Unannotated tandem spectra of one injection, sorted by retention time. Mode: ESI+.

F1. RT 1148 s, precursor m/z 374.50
129.0566 30
149.0218 100
161.1304 39
163.0722 71
185.0804 32
221.1512 80
259.1562 38
279.2301 28
299.1587 40
305.2401 34
317.2418 36
323.2576 36
324.2729 25
331.2604 67
335.2724 33
349.2732 27
355.2844 67
356.2828 42
356.3904 30
358.2343 39
365.1430 28
365.2770 44

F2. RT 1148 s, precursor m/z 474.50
277.2153 22
341.0149 29
387.3232 28
401.2973 31
405.3358 24
419.3091 26
427.3174 28
429.0919 29
429.3294 31
431.3399 28
437.3249 24
445.1175 33
445.3285 49
447.3423 44
457.2384 25
457.2841 25
459.3062 52
461.3163 53
463.3367 100
464.3383 39
465.3500 40
471.2839 35

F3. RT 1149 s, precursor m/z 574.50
162.9548 6
341.3034 4
503.2557 27
504.2567 8
517.3881 5
535.4004 4
551.3808 6
555.3417 6
557.2690 5
557.3774 4
559.2894 5
559.3882 6
561.3151 8
562.3278 100
563.3312 43
564.3337 21
565.3369 15
566.3547 5
567.3570 4
569.3158 8
571.3287 11
572.3484 7

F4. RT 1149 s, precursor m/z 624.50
184.0742 29
355.0688 67
356.0717 25
562.3248 44
601.3959 22
602.3953 21
605.3561 55
607.3632 35
609.3679 30
610.1837 100
611.1800 67
611.2879 23
612.1808 46
612.3755 19
613.1912 41
613.3309 34
616.1776 47
617.1835 26
619.4095 38
620.4314 19
621.3812 22
622.3116 24

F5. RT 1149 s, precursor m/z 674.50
165.0901 85
166.0936 12
184.0734 17
291.2659 9
425.3375 30
443.3517 78
444.3523 31
461.3624 100
462.3686 33
483.3406 14
616.1722 9
654.4183 87
655.3188 11
655.4224 46
656.4188 13
658.4794 12
659.3762 40
660.3765 16
661.3942 19
663.4229 11
664.4605 17
665.4358 17

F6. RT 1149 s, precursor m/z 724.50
184.0727 100
562.3267 20
684.3651 11
701.3716 21
701.5573 26
702.3912 13
702.4978 33
703.4323 18
703.5667 46
704.3970 16
704.5660 14
705.5749 16
707.3863 13
707.4843 21
711.3127 13
713.3051 63
713.5373 14
714.3217 24
714.4891 25
715.3254 24
715.4931 15
721.3782 11

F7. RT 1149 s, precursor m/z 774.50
184.0734 100
562.3342 17
751.2823 15
751.5792 11
752.5035 17
753.4019 10
753.4916 14
755.5287 10
756.5580 37
757.5681 26
758.2211 20
758.5814 19
759.2366 15
761.2103 12
761.5795 11
766.5411 22
767.4756 13
768.5020 11
769.4600 14
770.5190 15
771.5480 13
772.5441 11

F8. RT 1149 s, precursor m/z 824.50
184.0726 29
546.3514 7
562.3320 15
745.4607 6
761.4540 8
804.5489 24
805.5529 14
806.5671 100
807.5714 60
808.5802 25
809.5029 7
809.5856 6
812.4847 8
812.5443 9
814.5497 10
816.5942 8
817.4363 11
818.5125 14
820.5245 63
821.2943 6
821.5281 32
822.5375 14

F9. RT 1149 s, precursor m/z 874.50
546.3558 57
562.3250 100
605.2094 21
627.5294 25
850.5834 34
851.4870 26
854.5858 34
855.3426 53
855.5857 54
856.5615 50
860.6372 30
861.5029 41
862.4387 23
862.9871 28
863.4990 33
868.6168 21
869.1746 26
869.4564 29
869.5486 42
870.5471 65
871.5239 46
872.5721 27

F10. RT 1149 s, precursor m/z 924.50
503.2560 20
546.3488 46
562.3224 100
563.3316 29
796.2620 33
902.4796 25
903.4027 21
903.5519 24
904.4419 29
905.5532 21
906.2451 27
906.4782 27
908.5483 25
910.3942 22
910.8390 25
911.3857 33
912.4593 21
918.0305 25
920.0898 27
920.8996 26
921.9948 22
922.5668 41

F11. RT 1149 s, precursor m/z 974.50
503.2588 20
524.3650 21
546.3520 51
547.3569 26
562.3260 100
563.3291 33
809.2220 24
950.5804 22
952.6460 17
953.4073 19
956.5928 35
957.4400 31
958.7887 17
959.4083 17
962.5178 22
963.5217 24
963.5776 45
964.6485 22
965.5654 17
965.6444 21
970.6552 24
971.6043 17

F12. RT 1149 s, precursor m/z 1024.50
546.3530 22
547.3647 15
562.3269 100
563.3353 39
1001.5983 13
1003.4055 13
1003.5935 11
1004.7037 13
1005.6373 13
1006.0682 13
1006.6106 24
1007.6113 36
1008.5999 20
1009.4877 11
1010.5715 11
1011.5773 16
1013.4907 13
1013.6921 17
1014.5250 11
1014.6985 22
1015.8389 11
1022.6594 13

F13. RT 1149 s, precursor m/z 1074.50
546.3679 26
562.3304 100
563.3237 28
565.3546 18
1051.3457 19
1051.6227 51
1052.7078 20
1053.6079 27
1054.6263 28
1058.6608 28
1059.3615 17
1060.6477 17
1063.5652 19
1064.5817 19
1065.1840 19
1065.6697 18
1067.5800 16
1067.6702 32
1068.6263 18
1071.6973 16
1072.6406 14
1072.7810 19

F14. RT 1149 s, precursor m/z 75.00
53.0028 12
53.0401 6
58.8871 6
59.0502 100
60.0551 4
61.0284 5
61.0394 8
69.0455 15
72.0801 9

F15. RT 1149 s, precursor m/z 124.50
58.0651 54
59.0490 62
59.0724 19
65.0394 30
66.0405 7
67.0532 7
70.0640 7
72.0817 18
73.0658 20
77.0387 14
78.0366 7
79.0545 12
91.0546 10
93.0354 9
107.0732 8
108.0788 12
109.0110 11
114.0896 16
118.0858 100
119.0879 10
121.0265 12
122.0961 16

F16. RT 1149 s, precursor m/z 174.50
65.0382 14
69.0673 13
73.0633 19
91.0554 13
102.0882 19
105.0707 15
107.0482 26
130.0773 13
133.0635 15
135.0428 34
135.0993 26
149.0222 81
149.1052 15
150.0281 18
157.0920 14
158.0945 13
158.1530 100
159.1547 17
162.1095 31
163.0379 18
163.1234 20
170.0963 20

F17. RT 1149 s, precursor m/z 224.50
57.0694 18
67.0536 20
73.0634 20
77.0374 22
91.0537 30
93.0689 28
95.0855 35
109.1020 19
121.0304 18
129.0697 20
145.0994 21
149.0232 98
159.0666 27
165.0603 21
177.1321 18
205.1604 100
207.1729 21
214.0903 21
217.1085 23
219.1770 18
220.1881 26
222.1188 25

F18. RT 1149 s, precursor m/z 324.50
91.0543 84
95.0845 31
112.8932 51
119.0842 24
131.0809 28
147.0785 100
147.1168 25
163.0739 55
240.2661 90
275.1985 28
276.2113 25
279.2292 97
280.2354 43
297.2397 33
301.1385 31
304.2993 93
307.2245 36
315.1594 25
317.1128 57
318.2849 26
319.2239 81
320.2289 27

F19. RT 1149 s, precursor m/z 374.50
129.0166 56
149.0212 100
161.1303 39
163.0735 61
185.0794 86
221.1509 72
259.1548 73
299.1606 45
313.2447 31
317.2422 37
323.2589 34
331.2623 87
335.2554 36
347.2529 33
349.2711 50
350.2806 34
355.2808 82
356.3868 74
359.2718 46
361.2208 47
365.2639 49
369.2753 29

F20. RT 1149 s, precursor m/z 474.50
165.0887 23
341.0188 30
401.3039 29
405.3338 24
417.3101 25
419.3119 24
429.3358 32
437.3289 23
443.3118 26
445.1151 27
445.3297 59
447.3476 47
453.3235 23
455.3011 33
457.2470 43
459.3068 68
461.3242 43
463.3365 100
464.3393 36
465.3497 50
467.2926 23
471.2801 27

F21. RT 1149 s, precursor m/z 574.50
162.9555 6
341.3047 4
503.2522 25
504.2559 7
517.3925 4
519.4012 4
551.3453 7
553.4177 4
555.3563 6
557.2682 5
557.3669 5
559.2845 5
559.3816 7
560.3158 6
561.3138 9
562.3284 100
563.3322 41
564.3331 19
565.3279 15
569.3245 4
571.3360 15
572.3399 7

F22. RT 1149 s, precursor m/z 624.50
184.0720 27
221.0832 20
355.0676 67
356.0740 22
562.3139 34
601.3539 20
603.3556 35
605.3560 49
606.3649 21
607.3611 22
610.1849 100
611.1833 55
611.2903 36
612.1813 46
613.1933 44
613.3386 39
614.2070 24
616.1734 51
617.3819 34
618.3790 23
619.4014 20
620.4338 22

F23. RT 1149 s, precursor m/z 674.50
165.0887 79
184.0727 18
291.2665 12
425.3369 27
443.3488 86
444.3539 32
461.3615 100
462.3626 33
483.3407 14
499.3232 10
619.3793 10
637.3851 12
654.4177 80
655.3098 10
655.4183 43
658.4695 13
659.3721 42
660.3839 21
661.4038 19
663.4160 19
664.4510 19
665.4368 21

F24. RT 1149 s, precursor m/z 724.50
184.0748 100
227.1994 16
562.3286 25
669.4562 16
701.4103 30
702.5128 39
703.3742 16
703.5645 44
705.4577 20
706.5798 20
707.4384 33
708.4982 24
710.4335 17
713.3126 94
713.5128 21
714.3142 40
716.3924 19
717.4096 17
717.5577 22
718.5312 26
720.4239 17
722.4082 29

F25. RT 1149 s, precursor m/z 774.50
184.0741 100
562.3280 14
751.2634 11
751.4080 14
752.2979 9
752.5182 15
755.5629 11
756.5574 28
757.5562 25
758.2188 15
758.5504 21
759.5509 13
760.2294 17
762.4775 10
763.4164 10
766.5263 9
767.5018 12
768.4922 13
769.5042 13
770.4872 13
770.5564 10
772.5082 9

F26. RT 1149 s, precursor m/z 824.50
184.0742 32
562.3244 12
745.4944 5
761.4518 14
802.5882 8
804.5468 27
805.5456 10
806.5699 100
807.5745 44
808.5827 28
809.4888 6
809.5710 12
810.5631 12
811.5228 7
812.5855 9
813.4271 6
814.5524 10
817.6339 7
818.5140 7
820.5284 62
821.5225 27
822.5339 13

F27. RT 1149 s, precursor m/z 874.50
546.3445 57
562.3295 91
579.5400 42
603.5322 52
605.5541 33
627.5224 35
697.5016 37
850.7700 48
851.5269 33
852.7947 52
853.4595 43
854.5217 34
854.5877 69
855.4929 39
855.5881 36
856.5435 45
858.5098 41
862.5747 45
869.4467 47
869.5541 78
870.5575 100
872.5594 38

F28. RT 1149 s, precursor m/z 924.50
546.3549 47
547.3730 15
562.3257 100
563.3424 31
564.3315 20
678.3972 16
810.2546 15
901.1521 16
906.5521 17
907.2657 16
907.5684 23
908.5096 17
909.2352 26
910.4697 14
911.5242 21
912.5312 20
913.4407 13
915.5373 26
919.5450 13
921.4911 15
922.0149 20
922.5621 26

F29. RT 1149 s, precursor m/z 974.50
503.2614 22
534.3073 14
545.2517 16
546.3492 58
562.3192 100
563.3370 30
564.3344 14
951.5759 19
954.8092 17
957.3915 16
958.1523 15
961.6157 16
962.1485 26
963.5433 41
964.5581 33
966.5048 26
967.4713 17
967.5350 27
970.4909 21
970.6317 26
971.4678 17
971.6439 16

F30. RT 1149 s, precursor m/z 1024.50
546.3605 36
562.3237 100
563.3366 46
564.3309 15
1002.5257 16
1003.5280 16
1004.6980 14
1006.6391 13
1007.5962 33
1008.5988 19
1008.7192 19
1009.5671 17
1010.4134 11
1011.1224 11
1011.5273 12
1011.7336 17
1012.6626 23
1013.5146 12
1013.7229 22
1015.4985 13
1019.0282 14
1021.5678 16

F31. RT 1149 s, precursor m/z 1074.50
546.3534 34
562.3242 100
563.3324 21
1050.6221 18
1050.7255 17
1051.6252 43
1052.6184 37
1053.4998 23
1053.5675 24
1053.8987 20
1055.4329 22
1055.7333 22
1060.9064 19
1061.5873 17
1062.5786 24
1063.5740 40
1064.6243 37
1068.6276 28
1071.2458 23
1071.5175 35
1071.6775 20
1072.4695 22

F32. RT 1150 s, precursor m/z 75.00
53.0003 10
53.0360 3
59.0491 100
60.0461 7
60.0799 6
61.0360 11
69.0430 21
70.0611 4
72.0798 3
73.0725 4

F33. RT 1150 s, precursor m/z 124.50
55.0541 6
58.0653 30
59.0486 36
59.0719 17
60.0455 5
61.0294 7
65.0387 15
67.0480 6
72.0799 14
73.0637 16
77.0395 6
91.0532 5
93.0634 7
105.0707 11
108.0800 16
109.0127 6
114.0899 16
115.0545 7
118.0857 100
119.0893 11
121.0291 18
122.0960 16

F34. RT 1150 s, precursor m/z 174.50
55.0517 18
57.0690 17
73.0636 25
93.0635 16
102.0898 22
117.0585 18
118.0804 21
133.0609 17
135.0429 41
135.1109 24
149.0227 89
150.0239 15
153.0672 17
153.1340 15
157.0844 21
158.0959 23
158.1517 100
162.1122 34
163.1198 17
165.0855 16
170.0959 22
171.0945 14

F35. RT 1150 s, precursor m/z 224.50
57.0692 11
59.0485 12
91.0527 18
93.0679 15
112.8924 12
119.0818 13
121.0269 13
121.0627 12
129.0691 14
133.0997 14
140.9994 11
149.0214 100
155.0746 11
159.0639 20
177.1254 11
205.1554 61
206.1628 15
207.1509 11
209.1633 12
217.1042 18
219.1720 12
220.1804 23

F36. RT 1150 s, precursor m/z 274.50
57.0686 5
121.0263 4
149.0214 100
150.0245 24
205.0850 6
256.2954 5
267.1941 5

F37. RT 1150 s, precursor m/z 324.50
91.0560 45
112.8954 26
121.1002 26
133.0992 24
145.1019 24
147.0802 56
240.2681 74
275.2048 34
277.2223 28
279.2307 100
289.2153 21
293.2154 21
297.2385 36
299.2278 20
301.1417 46
304.2998 76
305.2533 23
307.2245 36
311.2064 25
317.1155 99
318.1205 20
319.2229 74

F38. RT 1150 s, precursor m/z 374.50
129.0176 78
149.0237 57
161.1326 27
163.0733 55
185.0813 100
221.1499 43
259.1524 77
313.2555 21
317.2460 28
329.2457 25
331.2614 70
335.2668 21
341.2590 21
349.2732 45
355.0671 21
355.2821 44
356.3920 44
357.3908 21
358.2455 21
361.2211 32
363.2445 26
365.2746 35

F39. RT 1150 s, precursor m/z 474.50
341.0169 40
387.3227 40
401.3022 31
405.3342 31
411.3268 24
419.3094 40
427.3184 26
429.3362 43
435.3146 23
437.3246 23
445.1149 33
445.3306 53
447.3444 48
451.3441 26
457.2365 35
459.3015 48
460.3087 22
461.3247 37
463.3383 100
464.3368 46
465.3396 52
471.2877 29

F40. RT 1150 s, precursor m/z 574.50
147.0789 4
162.9535 7
403.1446 5
503.2534 25
504.2509 8
517.3859 5
551.3457 6
553.3783 5
555.3400 6
556.3512 5
558.2908 4
559.3889 7
561.3136 11
562.3245 100
563.3298 43
564.3283 22
565.3353 15
566.3516 5
567.3165 6
569.3199 6
571.3201 10
572.3323 8

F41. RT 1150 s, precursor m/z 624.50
184.0732 30
355.0710 64
356.0714 23
562.3291 42
601.3901 30
603.4035 30
605.3412 29
605.4168 21
607.3621 42
608.3964 39
609.3679 28
610.1813 100
611.1835 71
611.2926 31
612.1848 29
613.1999 46
614.2177 24
615.3588 23
616.1760 76
617.3798 37
619.3859 31
620.4120 39

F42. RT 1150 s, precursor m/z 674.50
165.0921 87
166.0949 10
184.0740 19
291.2710 11
425.3413 23
443.3553 83
444.3568 30
461.3633 100
462.3658 38
562.3331 9
616.1794 10
619.3845 14
654.4182 90
655.3314 14
655.4183 41
656.4289 11
658.4729 10
659.3736 29
660.3840 12
661.4079 10
664.4447 13
665.4429 12

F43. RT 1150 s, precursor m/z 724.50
184.0745 100
562.3264 18
701.4139 17
702.3958 17
702.5073 16
703.4153 16
703.5702 21
704.4124 16
704.5495 14
705.4354 17
706.5307 17
709.4193 31
711.4568 20
713.3098 89
714.3215 39
715.3017 15
715.4962 14
717.5728 15
718.5460 30
721.3277 17
721.4443 17
722.4214 13

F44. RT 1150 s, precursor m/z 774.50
184.0732 100
562.3251 12
575.4716 11
752.5023 17
753.2911 14
753.4167 11
753.5071 12
755.4513 12
756.5557 34
757.5447 17
758.2210 11
758.5538 12
759.2195 19
759.5714 13
760.2164 12
760.5806 10
765.4819 11
766.5509 14
767.5435 14
768.4889 27
770.5197 32
771.4460 11

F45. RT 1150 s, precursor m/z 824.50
184.0714 37
562.3248 9
761.4478 11
785.4478 10
800.5505 12
804.5527 23
805.5576 12
806.5623 100
807.5688 43
808.5787 21
809.4639 11
809.5696 9
810.5580 13
811.4755 8
812.5130 13
813.5433 12
814.5543 15
817.4582 14
819.5252 9
820.5190 75
821.5230 34
822.5268 19

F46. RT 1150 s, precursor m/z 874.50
531.3466 27
546.3508 46
562.3167 90
850.6130 27
851.4947 70
853.3843 29
853.5352 43
854.3078 26
854.5703 43
855.3989 27
857.5281 36
860.5792 35
862.5293 27
863.4462 40
866.5312 35
867.5384 30
868.4406 30
869.5573 50
869.9548 32
870.5108 100
871.5208 44
872.5338 70

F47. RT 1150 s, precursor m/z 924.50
546.3492 53
547.3594 21
562.3189 100
563.3384 16
564.3239 21
690.3890 21
752.3562 17
852.2336 15
903.5118 16
906.2334 21
907.3575 15
907.5912 21
908.2398 39
911.5875 16
916.5389 18
917.4157 20
918.5023 18
919.5363 25
920.5073 16
921.5020 20
922.5852 14
924.5134 18

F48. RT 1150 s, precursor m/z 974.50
546.3577 44
547.3583 20
562.3278 100
563.3323 22
952.5586 22
953.5463 16
954.4385 32
955.5567 24
957.4811 26
958.6328 17
962.1734 17
962.5289 20
963.5764 39
964.6048 31
965.5095 31
965.5976 18
966.4821 22
967.6113 42
970.0776 18
970.4823 39
970.6150 17
971.5101 22

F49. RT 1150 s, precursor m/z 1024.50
546.3482 51
547.3692 26
557.2545 18
562.3245 100
563.3341 53
1000.6825 22
1002.4792 18
1005.2130 19
1005.6395 24
1007.5756 18
1008.5994 18
1008.9373 18
1011.5758 34
1012.5065 19
1012.6122 28
1014.5188 23
1014.6628 29
1015.5375 24
1017.6494 24
1019.5113 18
1022.0797 26
1022.6049 26

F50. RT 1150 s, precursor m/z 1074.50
546.3441 33
562.3228 100
563.3311 56
1050.6134 28
1051.6354 38
1052.6060 50
1053.6262 36
1054.5958 23
1054.8022 22
1055.3882 30
1055.5540 39
1061.4448 30
1063.5867 26
1064.4941 19
1065.3943 21
1065.5840 20
1066.6543 19
1068.9037 28
1069.4888 23
1070.6754 32
1071.5841 44
1072.5592 40

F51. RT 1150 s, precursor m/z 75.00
53.0008 9
55.0509 13
58.0256 4
59.0474 100
61.0308 13
62.9323 3
65.0385 13
69.0420 25
70.0639 6
72.0448 5
72.0802 3

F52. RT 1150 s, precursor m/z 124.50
58.0657 59
59.0479 35
59.0719 17
65.0387 40
72.0807 20
73.0656 18
77.0392 15
84.0470 8
91.0539 10
93.0579 9
100.0681 7
103.0554 10
106.0658 7
108.0788 18
109.0130 9
110.0590 8
116.0705 17
118.0842 100
119.0866 9
120.0783 8
121.0271 28
122.0933 11

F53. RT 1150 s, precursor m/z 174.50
59.0485 17
102.0907 18
107.0828 16
117.0747 16
119.0822 17
121.0291 20
123.0810 13
133.0633 19
135.0437 21
145.0798 14
149.0215 96
150.0259 19
152.1411 16
156.0773 14
158.0939 15
158.1515 100
161.1010 16
162.1089 25
163.0387 17
163.1202 19
169.1525 15
170.0926 15

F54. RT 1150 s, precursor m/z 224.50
57.0692 15
73.0642 14
81.0691 12
91.0535 13
93.0683 15
95.0856 13
121.0276 15
123.0829 12
135.1168 13
145.1010 12
149.0235 100
155.0712 12
159.0630 20
161.1315 12
165.0546 13
177.0590 16
195.1277 11
205.1580 77
214.0950 11
217.1112 19
219.1728 19
220.1798 21

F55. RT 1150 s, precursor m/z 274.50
57.0703 5
121.0271 4
149.0228 100
150.0270 20
205.0849 4

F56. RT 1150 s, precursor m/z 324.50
91.0545 54
95.0861 18
112.8976 19
133.1011 24
147.0795 64
163.0763 19
240.2713 30
279.2321 82
280.2295 20
293.2127 26
295.2302 20
297.2496 28
301.1354 86
304.2997 61
305.2529 34
311.2546 18
312.3257 21
313.2480 26
317.1150 100
318.1174 22
319.2241 57
320.2195 31

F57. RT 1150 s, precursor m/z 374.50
111.0074 12
129.0173 73
133.0967 14
149.0219 48
161.1304 12
163.0741 22
185.0804 100
199.0713 12
221.1540 27
259.1544 49
260.1587 15
331.2630 36
335.2661 13
341.2661 12
347.2616 12
349.2753 41
355.2815 29
356.3841 41
359.2704 11
361.2203 35
363.2482 12
365.2704 17

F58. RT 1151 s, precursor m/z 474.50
341.0182 41
387.3245 37
401.3107 26
405.3331 37
419.3086 25
427.3189 33
429.0878 26
429.3352 53
431.3390 29
435.3242 25
437.3275 26
443.3177 34
445.1240 38
445.3275 46
447.3435 58
451.3339 29
459.3103 48
461.3195 57
463.3397 100
464.3448 51
465.3496 47
471.2923 33

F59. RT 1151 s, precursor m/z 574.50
162.9546 6
403.1461 7
503.2509 26
504.2599 6
517.3904 4
551.3783 5
554.3529 6
555.3456 7
557.2644 5
557.3608 7
559.3005 5
559.3969 4
560.3434 7
561.3113 17
562.3250 100
563.3329 41
564.3282 18
565.3353 16
566.3527 6
569.3280 6
569.4221 5
571.3318 15

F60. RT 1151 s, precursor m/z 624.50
184.0737 24
355.0717 67
356.0692 22
562.3211 39
603.3968 35
605.3481 36
607.3593 39
609.3766 60
610.1851 100
611.1827 60
611.3007 29
612.1810 55
613.1981 60
613.3774 39
614.4309 26
615.3568 23
616.1747 64
617.1812 27
617.3779 25
619.3989 49
620.4103 23
621.3710 24

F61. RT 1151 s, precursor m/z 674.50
165.0918 80
166.0934 10
184.0735 19
425.3436 21
443.3532 87
444.3563 28
461.3626 100
462.3651 39
499.3203 11
616.1748 15
619.3870 11
637.3964 10
654.4214 85
655.4236 47
656.4318 12
658.4789 14
659.3712 38
660.3790 18
661.3943 18
663.4261 18
664.4465 19
665.4393 23

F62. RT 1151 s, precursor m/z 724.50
184.0732 100
227.2017 14
701.4080 14
701.5599 21
702.4841 13
702.5336 18
703.4608 26
703.5703 23
704.4282 17
704.5705 19
705.5780 20
707.4334 15
708.4303 16
708.4948 16
710.4324 14
713.3114 71
713.5085 14
714.3091 46
718.5463 19
720.5308 15
721.4461 15
722.5287 19

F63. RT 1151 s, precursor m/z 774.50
184.0717 100
185.0773 8
399.1764 12
562.3218 16
563.3312 10
575.4714 13
751.6121 13
752.5034 11
753.4953 15
755.5286 9
756.5438 31
757.5597 15
758.2225 18
758.5587 19
759.5594 10
760.2056 9
765.4731 9
766.5201 13
767.4229 8
768.5128 16
770.4564 9
770.5201 9

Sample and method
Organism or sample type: Homo sapiens
MS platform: TripleTOF 5600+
Material: serum
Clinical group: NASH with hepatocellular carcinoma
Method: SWATH positive mode
Data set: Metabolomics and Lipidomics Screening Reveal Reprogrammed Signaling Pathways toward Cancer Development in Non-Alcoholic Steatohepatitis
